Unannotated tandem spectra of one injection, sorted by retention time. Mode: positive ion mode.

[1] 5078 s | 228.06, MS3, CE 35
200.105 999,
198.103 591,
170.036 315,
169.227 78,
199.175 62,
210.128 55,
197.050 52

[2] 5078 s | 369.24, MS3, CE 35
267.186 999,
285.262 95,
249.019 61

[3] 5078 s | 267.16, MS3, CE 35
230.311 999,
151.143 725,
110.881 429

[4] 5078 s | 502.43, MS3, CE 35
443.310 999

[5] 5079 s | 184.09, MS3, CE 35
86.008 999,
125.009 324,
166.094 110,
59.983 72

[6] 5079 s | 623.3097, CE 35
312.168 999,
227.050 120

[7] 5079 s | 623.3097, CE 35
312.201 999,
227.065 97

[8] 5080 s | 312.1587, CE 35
227.054 999,
228.067 670,
111.946 105

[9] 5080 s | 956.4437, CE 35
898.785 999,
645.506 639,
780.234 485,
490.677 455,
700.707 424,
569.386 321,
938.327 314,
787.289 285,
864.253 251,
637.680 238,
856.721 210,
593.654 206,
820.869 191,
541.957 169

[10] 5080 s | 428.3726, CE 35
369.237 999,
267.139 277,
285.312 40

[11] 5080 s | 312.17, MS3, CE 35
227.146 999,
111.975 197,
163.996 57

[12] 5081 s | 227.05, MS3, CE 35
199.036 999,
169.034 436,
197.085 431,
209.151 69,
140.886 56

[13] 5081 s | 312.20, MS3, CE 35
227.046 999,
112.001 173,
164.045 91

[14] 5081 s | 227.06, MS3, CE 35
197.032 999,
199.088 848,
169.033 646,
209.040 141

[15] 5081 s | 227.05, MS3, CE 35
199.088 999,
197.074 665,
169.044 445,
209.096 60

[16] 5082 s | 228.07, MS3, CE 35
199.984 999,
198.020 700,
169.983 286,
199.014 69,
210.136 67,
169.043 67,
197.007 56

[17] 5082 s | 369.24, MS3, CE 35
267.232 999,
152.745 80,
248.940 53,
137.890 43

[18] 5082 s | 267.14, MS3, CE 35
95.284 999,
167.004 512,
248.968 395

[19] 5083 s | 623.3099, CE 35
312.193 999,
227.064 85

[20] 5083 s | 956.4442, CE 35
899.219 999,
938.535 870,
913.017 502,
937.561 435,
645.521 321,
503.061 304,
924.536 296,
637.391 278,
910.455 261,
674.486 244,
333.201 220,
514.673 215,
853.620 191,
757.917 181

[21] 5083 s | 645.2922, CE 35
334.178 999

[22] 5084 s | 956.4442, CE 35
923.830 999,
917.133 609,
602.047 370,
548.533 301,
852.700 216,
804.237 210,
420.115 207,
530.530 207,
910.485 145,
871.268 140,
938.917 77,
705.414 72

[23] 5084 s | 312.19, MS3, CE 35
227.110 999,
111.946 354,
163.971 76

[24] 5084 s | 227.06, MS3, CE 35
199.097 999,
169.057 357,
197.093 295

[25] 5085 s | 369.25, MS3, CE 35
267.072 999,
248.702 79,
179.348 46

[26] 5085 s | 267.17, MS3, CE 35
64.683 999,
136.996 959,
123.155 741

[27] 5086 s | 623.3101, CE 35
312.251 999,
313.210 271,
227.070 72

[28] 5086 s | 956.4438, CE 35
742.742 999,
428.679 755,
364.225 679,
645.361 595,
852.305 521,
665.307 469,
673.320 461,
514.019 388,
870.415 367,
938.361 366,
911.804 319,
392.866 270,
836.694 237,
939.782 220

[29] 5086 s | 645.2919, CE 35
334.203 999

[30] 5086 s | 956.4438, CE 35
871.033 999,
939.491 738,
429.105 403,
907.336 355,
646.283 264,
530.308 263,
943.515 209,
590.297 177,
717.391 167,
549.556 95,
532.180 80

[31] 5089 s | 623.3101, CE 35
313.229 999,
312.167 863,
314.258 289,
227.032 85,
228.126 71

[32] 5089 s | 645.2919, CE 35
334.163 999

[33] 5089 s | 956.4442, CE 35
528.914 999,
429.295 921,
514.263 851,
894.701 638,
607.403 345,
920.684 250

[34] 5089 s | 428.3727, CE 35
369.263 999,
370.397 498,
267.138 269,
268.146 148,
249.261 55

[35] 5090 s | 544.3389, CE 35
526.427 999,
183.951 634

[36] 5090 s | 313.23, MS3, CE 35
227.956 999,
111.981 423,
165.027 204,
112.982 149,
164.093 65,
190.382 42

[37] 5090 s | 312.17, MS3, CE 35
227.040 999,
112.008 464,
164.171 214,
210.951 69,
199.133 65

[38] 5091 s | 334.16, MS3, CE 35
147.527 999

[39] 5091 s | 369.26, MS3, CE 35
267.161 999,
285.419 125,
137.280 59,
151.038 57,
168.661 47,
350.618 42,
122.822 40

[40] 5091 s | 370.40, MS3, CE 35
268.166 999,
267.233 351,
250.084 116,
179.825 83,
286.009 51

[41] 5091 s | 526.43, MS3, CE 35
181.055 999,
234.907 507,
263.773 323,
344.212 283,
467.273 257,
269.461 209,
200.847 192,
178.736 181,
221.880 110,
189.128 101,
183.923 80,
213.435 69,
191.135 53,
162.970 48

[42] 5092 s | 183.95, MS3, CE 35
85.961 999,
124.952 511,
59.974 101,
63.351 44

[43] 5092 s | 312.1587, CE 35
227.027 999,
111.989 222,
164.125 76,
199.142 40

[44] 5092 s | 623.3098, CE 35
313.182 999,
312.186 918,
314.258 582,
227.063 145,
228.154 82

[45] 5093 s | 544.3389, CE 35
526.495 999,
183.987 731

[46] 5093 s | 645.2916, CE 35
334.185 999,
335.276 882

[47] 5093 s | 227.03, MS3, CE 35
199.107 999,
197.103 698,
169.031 312,
141.074 60

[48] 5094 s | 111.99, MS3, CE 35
68.916 999,
83.930 249

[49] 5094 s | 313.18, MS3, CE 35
228.014 999,
227.117 195,
112.166 165,
113.006 133,
165.343 67

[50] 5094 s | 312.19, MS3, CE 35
227.115 999,
112.001 631,
164.172 212,
128.679 134,
199.154 123,
190.148 57

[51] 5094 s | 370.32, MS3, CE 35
268.115 999,
267.059 503,
166.545 100,
169.864 81,
250.535 63,
286.304 57

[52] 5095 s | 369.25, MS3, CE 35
267.190 999,
249.151 203,
285.055 163,
151.201 63,
123.084 43

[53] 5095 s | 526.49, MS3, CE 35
181.007 999,
269.125 619,
241.336 146,
467.448 131,
203.272 128,
211.506 103,
151.949 102,
275.490 62,
259.149 61,
166.047 60,
221.142 54,
383.485 48,
213.332 42

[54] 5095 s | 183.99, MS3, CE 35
86.068 999,
124.828 572,
165.960 65,
60.084 59

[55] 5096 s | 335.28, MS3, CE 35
319.480 999

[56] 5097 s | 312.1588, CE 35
227.034 999,
111.925 224,
164.163 108

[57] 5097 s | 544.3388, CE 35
526.474 999,
184.089 591

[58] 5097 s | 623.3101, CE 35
312.211 999,
313.242 816,
314.280 704,
227.148 118,
228.091 51

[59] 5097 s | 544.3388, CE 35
526.415 999,
184.003 768,
527.407 377

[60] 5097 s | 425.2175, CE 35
312.253 999

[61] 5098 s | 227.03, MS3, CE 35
199.107 999,
197.063 657,
168.954 375,
209.123 108

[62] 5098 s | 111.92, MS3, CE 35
68.894 999,
83.901 247

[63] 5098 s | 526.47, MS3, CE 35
181.009 999,
269.168 485,
467.422 308,
199.189 164,
203.059 62,
171.073 42

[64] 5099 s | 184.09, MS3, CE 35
86.001 999,
124.940 534,
166.117 470

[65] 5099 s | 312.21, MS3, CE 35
226.938 999,
111.962 443,
164.061 140,
190.104 45

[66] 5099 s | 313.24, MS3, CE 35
227.971 999,
113.077 347,
112.021 281,
227.294 253,
164.980 149,
197.953 113,
164.157 109,
170.118 91

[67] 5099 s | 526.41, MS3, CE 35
180.980 999,
269.386 318,
198.993 215,
467.503 160,
287.007 128,
203.313 74,
234.885 68,
173.255 57

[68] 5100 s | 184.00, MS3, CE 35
85.931 999,
124.856 524,
59.967 88,
165.971 64,
104.002 43

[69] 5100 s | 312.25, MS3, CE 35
227.027 999,
112.028 380,
164.063 109

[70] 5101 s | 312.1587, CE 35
227.035 999,
111.905 202,
164.123 100

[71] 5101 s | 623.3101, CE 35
312.275 999,
227.055 89

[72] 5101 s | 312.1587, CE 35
227.049 999,
228.134 932,
111.934 271,
164.039 95,
112.994 82,
165.025 49

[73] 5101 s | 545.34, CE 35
526.402 999,
183.985 655,
527.385 258

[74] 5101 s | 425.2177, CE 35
312.181 999

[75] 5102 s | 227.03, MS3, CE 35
199.096 999,
197.001 620,
168.996 325,
209.070 77

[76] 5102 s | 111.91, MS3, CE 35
68.936 999,
83.974 414,
69.894 117

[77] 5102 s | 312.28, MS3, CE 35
227.025 999,
111.915 386,
164.130 146

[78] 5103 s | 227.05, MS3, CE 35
199.086 999,
197.024 568,
168.900 351,
141.047 49

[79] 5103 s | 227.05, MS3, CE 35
199.019 999,
196.988 557,
168.992 247,
209.077 60

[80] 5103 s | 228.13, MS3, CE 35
200.064 999,
198.084 581,
170.103 265,
199.271 89,
169.360 89,
210.060 85,
197.123 49

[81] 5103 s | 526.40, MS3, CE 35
181.059 999,
467.375 188,
241.288 79,
270.468 79,
269.192 61,
195.315 44

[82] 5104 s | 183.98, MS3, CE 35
85.957 999,
124.947 421,
166.120 74,
59.945 57

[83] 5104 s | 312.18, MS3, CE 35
227.097 999,
112.030 668,
164.044 90

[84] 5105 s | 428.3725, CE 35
369.336 999,
267.188 220

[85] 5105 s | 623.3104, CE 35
312.193 999,
227.100 96

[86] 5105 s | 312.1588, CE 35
227.079 999,
228.078 739,
111.949 186,
164.105 73,
113.038 50

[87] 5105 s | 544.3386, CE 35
526.393 999,
183.961 617,
527.417 272

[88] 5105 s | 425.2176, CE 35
312.246 999

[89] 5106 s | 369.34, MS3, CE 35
267.296 999,
266.623 140,
249.127 122,
150.966 80

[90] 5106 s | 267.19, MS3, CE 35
137.163 999,
249.102 876,
110.901 266,
166.398 247

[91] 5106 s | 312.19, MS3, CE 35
227.016 999,
111.948 303,
164.117 111

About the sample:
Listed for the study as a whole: food metagenome, blank sample
Acquired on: LTQ-FT (Thermo Fisher Scientific)
Run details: organism: food metagenome; food: Pork sausage Vienna
Data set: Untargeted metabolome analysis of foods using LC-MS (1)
